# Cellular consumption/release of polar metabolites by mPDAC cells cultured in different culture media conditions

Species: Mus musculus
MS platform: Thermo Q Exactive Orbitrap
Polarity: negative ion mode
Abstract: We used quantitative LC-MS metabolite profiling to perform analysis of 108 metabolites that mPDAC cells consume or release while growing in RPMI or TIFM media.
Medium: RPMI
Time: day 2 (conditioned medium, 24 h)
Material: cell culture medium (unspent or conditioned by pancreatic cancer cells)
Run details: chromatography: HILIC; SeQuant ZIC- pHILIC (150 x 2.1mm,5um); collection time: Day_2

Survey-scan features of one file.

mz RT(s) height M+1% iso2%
178.817 532 4.6e4 - -
216.782 532 4.1e4 - -
436.861 532 2.6e4 - -
260.732 532 2.1e4 - -
262.998 534 2.9e4 - -
251.065 535 1.0e5 - -
312.853 535 8.4e4 - -
408.842 535 7.2e4 - -
334.859 535 6.6e4 - -
314.851 535 6.2e4 - -
180.928 535 4.0e4 - -
181.073 535 3.7e4 - -
85.030 535 2.8e4 - -
223.070 535 2.7e4 - -
168.838 536 7.9e4 - -
257.821 536 7.9e4 - -
255.824 536 5.8e4 - -
114.020 536 2.9e4 - -
140.935 536 2.1e4 - -
176.906 537 1.6e5 - -
170.835 537 1.5e5 - -
174.908 537 1.4e5 - -
167.838 537 1.1e5 - -
172.832 537 1.0e5 - -
271.900 537 2.4e4 - -
208.928 538 1.3e5 - -
208.923 538 6.9e4 - -
149.047 538 5.0e4 - -
256.888 538 4.9e4 - -
136.878 538 4.8e4 - -
376.869 538 3.3e4 - -
116.036 538 2.8e4 - -
289.911 540 2.4e5 12 -
270.900 540 2.0e5 - -
198.081 540 1.5e5 - -
159.518 540 1.0e5 - -
346.881 540 9.3e4 - -
234.058 540 7.4e4 - -
161.843 540 7.4e4 - -
159.846 540 6.7e4 - -
